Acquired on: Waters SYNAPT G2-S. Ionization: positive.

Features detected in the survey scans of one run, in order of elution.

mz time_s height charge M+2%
533.223 728 7.3e2 - -
473.121 728 6.7e2 - -
609.281 728 5.4e2 - -
647.294 729 5.6e2 - -
850.146 729 5.2e2 - -
392.149 729 5.1e2 - -
258.273 729 6.1e2 - -
604.282 729 6.0e2 - -
418.154 729 5.5e2 - -
450.169 729 5.2e2 - -
268.295 731 8.8e2 - -
315.073 731 7.6e2 - -
474.179 731 6.6e2 - -
575.787 731 7.3e2 - -
260.089 731 6.1e2 - -
503.201 731 5.5e2 - -
573.227 731 8.0e2 - -
904.433 731 6.4e2 - -
649.282 731 5.8e2 - -
158.948 731 5.7e2 - -
507.212 731 5.5e2 - -
730.276 731 5.5e2 - -
715.298 731 5.0e2 - -
436.174 731 4.9e2 - -
280.110 732 7.9e2 - -
467.227 732 8.2e2 - -
315.076 732 7.2e2 - -
329.109 732 6.6e2 - -
631.264 732 6.5e2 - -
457.152 732 6.1e2 - -
906.243 732 8.8e2 - -
533.240 732 7.3e2 - -
635.295 732 6.6e2 - -
576.259 732 6.1e2 - -
785.329 732 6.0e2 - -
629.287 732 6.0e2 - -
147.008 732 5.8e2 - -
947.413 732 5.6e2 - -
534.231 732 5.4e2 - -
233.044 732 5.1e2 - -
674.302 733 9.9e2 - -
556.230 733 7.4e2 - -
324.148 733 1.1e3 - -
480.210 733 9.8e2 - -
416.148 733 7.7e2 - -
163.072 733 5.9e2 - -
496.228 733 5.2e2 - -
581.281 733 5.2e2 - -
438.204 733 5.1e2 - -
363.152 733 7.6e2 - -
473.124 733 6.5e2 - -
434.194 733 5.9e2 - -
548.780 733 5.4e2 - -
448.127 733 5.1e2 - -
275.100 733 4.9e2 - -
418.160 733 4.9e2 - -
599.222 734 9.2e2 - -
566.774 734 7.3e2 - -
462.202 734 6.1e2 - -
514.229 734 6.0e2 - -
560.215 734 5.8e2 - -
297.138 734 5.5e2 - -
431.156 734 7.6e2 - -
730.268 734 7.0e2 - -
241.267 734 6.9e2 - -
254.116 734 5.2e2 - -
341.175 734 4.9e2 - -
611.303 735 7.1e2 - -
295.124 735 6.9e2 - -
386.118 735 6.0e2 - -
604.259 735 5.3e2 - -
290.099 735 4.9e2 - -
909.461 736 7.1e2 - -
187.141 736 5.6e2 - -
472.165 736 5.1e2 - -
462.198 737 9.6e2 - -
533.221 737 8.4e2 - -
574.233 737 6.0e2 - -
503.206 737 5.9e2 - -
494.224 737 5.6e2 - -
128.069 737 5.5e2 - -
523.239 738 9.2e2 - -
931.442 738 7.3e2 - -
557.227 738 5.9e2 - -
524.215 739 9.8e2 - -
573.227 739 8.7e2 - -
681.842 739 6.9e2 - -
418.145 739 6.6e2 - -
574.240 739 5.5e2 - -
531.256 739 6.7e2 - -
454.153 739 5.5e2 - -
578.260 739 5.5e2 - -
249.037 739 4.9e2 - -
515.204 739 9.9e2 - -
487.497 739 8.5e2 - -
608.297 739 6.4e2 - -
692.318 739 5.9e2 - -
445.172 739 5.3e2 - -
519.162 739 5.1e2 - -
504.251 739 4.9e2 - -
646.316 741 1.1e3 - -
533.233 741 1.0e3 - -
772.339 741 9.6e2 - -
741.296 741 7.5e2 - -
631.272 741 5.7e2 - -
483.244 741 5.3e2 - -
746.331 741 5.2e2 - -
812.329 741 5.0e2 - -
637.808 741 5.0e2 - -
566.773 741 9.6e2 - -
576.256 741 6.4e2 - -
613.242 741 5.8e2 - -
511.234 741 5.1e2 - -
485.196 741 9.0e2 - -
341.175 741 6.1e2 - -
361.138 741 5.0e2 - -
622.289 741 4.9e2 - -
391.165 742 6.5e2 - -
378.158 742 6.1e2 - -
632.820 742 5.0e2 - -
480.217 742 9.1e2 - -
326.371 742 8.4e2 - -
502.191 742 8.4e2 1 -
595.252 742 8.0e2 - -
434.190 742 6.7e2 - -
328.115 742 6.5e2 - -
345.082 742 6.2e2 - -
233.043 742 5.6e2 - -
352.208 742 5.5e2 - -
647.298 742 5.2e2 - -
268.295 742 5.0e2 - -
573.230 742 8.7e2 - -
643.268 742 7.9e2 - -
505.220 742 7.3e2 - -
843.374 742 6.5e2 - -
578.248 742 6.5e2 - -
687.285 742 6.5e2 - -
205.031 742 5.3e2 - -
429.694 742 5.0e2 - -
602.293 742 4.9e2 - -
646.822 743 7.5e2 2 -
586.242 743 5.5e2 - -
449.191 743 5.2e2 - -
258.275 743 5.1e2 - -
127.074 743 5.0e2 - -
557.216 744 1.0e3 - -
453.181 744 9.1e2 - -
556.237 744 8.6e2 - -
604.270 744 8.2e2 1 -
719.315 744 6.8e2 - -
533.243 744 5.9e2 - -
581.282 744 5.7e2 - -
278.097 744 5.5e2 - -
513.260 744 5.4e2 - -
504.190 744 5.3e2 - -
545.913 744 5.2e2 - -
510.247 744 5.2e2 - -
399.350 744 4.9e2 - -
702.301 744 7.5e2 - -
200.088 744 5.8e2 - -
159.045 744 5.7e2 - -
181.083 744 5.6e2 - -
631.253 744 5.5e2 - -
184.070 744 1.0e3 - -
416.149 744 9.2e2 - -
507.213 744 7.4e2 - -
638.308 744 5.9e2 - -
567.274 745 5.9e2 - -
682.333 745 4.9e2 - -
611.298 746 6.2e2 - -
361.129 746 5.7e2 - -
465.211 746 5.4e2 - -
557.228 746 5.2e2 - -
155.087 746 5.0e2 - -
551.245 746 9.4e2 - -
381.161 746 6.0e2 - -
518.167 746 7.5e2 - -
329.109 746 7.3e2 - -
682.344 746 5.9e2 - -
558.217 746 5.0e2 - -
752.874 746 5.0e2 - -
610.296 746 4.9e2 - -
560.232 747 1.0e3 - -
236.087 747 6.1e2 - -
560.219 747 8.4e2 - -
439.212 747 7.0e2 - -
224.088 747 6.4e2 - -
718.335 747 5.6e2 - -
757.265 747 5.5e2 - -
514.226 747 5.3e2 - -
368.175 747 5.2e2 - -
486.181 747 9.9e2 - -
489.197 747 9.9e2 - -
463.188 747 8.1e2 - -
681.838 747 6.6e2 - -
347.127 747 6.5e2 - -
338.155 747 6.4e2 - -
812.332 747 6.0e2 - -
536.155 747 5.6e2 - -
653.310 747 5.5e2 - -
531.253 747 5.1e2 - -
648.284 748 9.1e2 - -
471.170 748 8.7e2 - -
753.375 748 7.3e2 - -
577.235 748 7.0e2 - -
128.068 748 6.7e2 - -
277.113 748 5.6e2 - -
427.144 748 5.4e2 - -
633.274 748 5.1e2 - -
485.202 749 9.4e2 - -
717.358 749 8.2e2 - -
647.293 749 6.0e2 - -
526.271 749 5.7e2 - -
622.295 749 5.4e2 - -
687.237 749 5.0e2 - -
454.152 749 6.3e2 - -
319.077 749 5.6e2 - -
457.153 749 5.3e2 - -
494.225 749 5.3e2 - -
443.191 749 4.9e2 - -
482.232 750 8.3e2 - -
611.173 750 7.0e2 - -
416.151 752 6.2e2 - -
363.152 752 5.7e2 - -
560.940 753 7.0e2 - -
378.159 753 6.0e2 - -
489.181 753 5.7e2 - -
564.255 753 7.1e2 - -
553.270 753 6.3e2 - -
554.284 753 4.9e2 - -
595.252 754 8.0e2 - -
542.205 754 8.0e2 - -
418.143 754 7.3e2 - -
772.342 754 1.0e3 - -
638.311 754 8.0e2 - -
576.260 754 7.8e2 - -
720.325 755 5.3e2 - -
156.959 756 6.5e2 - -
675.297 756 5.2e2 - -
330.093 756 5.1e2 - -
545.912 756 5.1e2 - -
834.217 756 5.3e2 - -
561.936 756 5.2e2 - -
717.357 756 5.1e2 - -
655.329 756 5.0e2 - -
452.198 757 9.8e2 - -
503.205 757 7.0e2 - -
835.221 757 6.8e2 - -
746.344 757 6.1e2 - -
690.844 757 6.1e2 - -
715.293 757 6.1e2 - -
260.089 757 6.0e2 - -
631.271 757 7.5e2 - -
575.289 757 7.1e2 - -
111.090 757 7.0e2 - -
268.294 757 6.5e2 - -
457.153 757 6.4e2 - -
233.043 757 5.7e2 - -
159.045 757 5.3e2 - -
693.329 757 5.0e2 - -
577.249 757 1.0e3 1 -
297.139 757 7.1e2 - -
673.326 757 6.1e2 - -
698.304 757 5.8e2 - -
251.036 757 5.3e2 - -
773.337 757 5.0e2 - -
502.192 758 8.6e2 - -
374.137 758 7.7e2 - -
545.214 758 7.5e2 - -
617.260 758 5.6e2 - -
1002.477 759 7.5e2 - -
242.280 759 6.1e2 - -
671.262 759 5.8e2 - -
433.173 759 5.0e2 - -
170.974 759 7.0e2 - -
632.224 759 6.6e2 - -
790.352 759 5.7e2 - -
490.753 759 5.6e2 - -
405.159 759 5.2e2 - -
687.236 759 5.1e2 - -
627.273 759 5.0e2 - -
556.234 759 9.9e2 - -
745.340 759 9.2e2 - -
534.231 759 8.0e2 - -
602.291 759 7.1e2 - -
472.166 759 6.8e2 - -
258.274 759 6.6e2 - -
465.213 759 5.4e2 - -
296.289 759 5.3e2 - -
476.200 759 5.3e2 - -
490.152 759 5.2e2 - -
462.199 759 8.3e2 - -
453.183 759 8.2e2 - -
330.100 759 7.0e2 - -
681.839 759 6.3e2 2 -
483.246 759 5.5e2 - -
505.224 760 8.6e2 - -
206.991 760 7.7e2 - -
812.327 760 7.2e2 - -
687.285 760 6.7e2 - -
158.948 760 6.4e2 - -
475.162 760 5.7e2 - -
515.206 760 9.6e2 - -
152.068 760 8.8e2 - -
834.225 760 7.9e2 - -
485.195 760 7.2e2 - -
560.236 760 7.1e2 - -
516.231 760 6.1e2 - -
687.187 760 5.8e2 - -
503.206 760 5.7e2 - -
415.166 760 5.5e2 - -
403.145 760 5.5e2 - -
448.186 760 5.1e2 - -
523.234 761 9.3e2 - -
616.251 761 7.8e2 - -
279.129 761 7.2e2 - -
412.211 761 6.2e2 - -
578.247 761 7.6e2 - -
752.221 761 6.9e2 - -
309.003 761 6.3e2 - -
633.207 761 5.5e2 - -
518.161 761 5.3e2 - -
294.138 761 5.3e2 - -
812.337 761 5.2e2 - -
467.225 762 8.7e2 - -
416.148 762 8.3e2 - -
717.859 762 6.0e2 - -
567.266 762 5.1e2 - -
560.218 762 5.1e2 - -
584.294 762 5.0e2 - -
533.220 762 8.8e2 1 -
589.201 762 6.9e2 - -
507.208 762 6.4e2 - -
668.337 762 5.6e2 - -
574.233 762 5.2e2 - -
159.045 762 5.1e2 - -
487.223 762 5.1e2 - -
175.116 763 9.9e2 - -
275.090 763 9.2e2 - -
270.139 763 9.1e2 - -
611.311 763 6.9e2 - -
520.228 763 8.3e2 - -
434.189 763 6.6e2 - -
246.075 763 5.8e2 - -
260.090 763 5.4e2 - -
649.271 763 5.2e2 - -
184.070 764 5.6e2 - -
531.874 764 5.0e2 - -
666.317 765 5.1e2 - -
566.912 766 9.0e2 - -
594.269 767 5.2e2 - -
602.787 767 4.9e2 - -
648.287 768 8.0e2 - -
303.101 768 6.4e2 - -
242.280 768 6.1e2 - -
719.320 769 5.8e2 - -
252.118 769 5.5e2 - -
373.956 769 5.3e2 - -
297.137 769 4.9e2 - -
686.232 769 1.1e3 - -
400.135 769 1.0e3 - -
361.135 769 6.5e2 - -
604.264 769 5.5e2 - -
801.301 769 5.1e2 - -
504.250 770 6.1e2 - -
759.313 770 5.4e2 - -
635.294 770 7.8e2 - -
597.304 770 6.5e2 - -
324.151 770 6.2e2 - -
507.210 770 6.2e2 - -
631.268 770 5.2e2 - -
529.187 770 4.9e2 - -
214.249 772 1.0e3 - -
374.136 772 8.6e2 - -
473.125 772 7.3e2 - -
290.099 772 6.0e2 - -
400.141 772 5.3e2 - -
528.888 772 5.1e2 - -
502.191 772 8.5e2 - -
719.313 772 8.1e2 - -
644.262 772 7.8e2 - -
233.043 772 7.0e2 - -
556.229 772 6.9e2 - -
634.438 772 5.8e2 - -
470.126 772 5.4e2 - -
485.201 772 5.3e2 - -
480.208 773 1.1e3 - -
175.117 773 6.9e2 - -
503.208 773 5.9e2 - -
545.221 773 5.5e2 - -
531.881 774 8.4e2 - -
548.906 774 9.5e2 - -
556.234 774 8.3e2 - -
715.297 774 6.6e2 - -
542.209 774 5.3e2 - -
760.212 775 9.6e2 - -
586.241 775 6.7e2 - -
717.351 775 6.6e2 - -
714.306 775 5.7e2 - -
561.187 775 5.0e2 - -
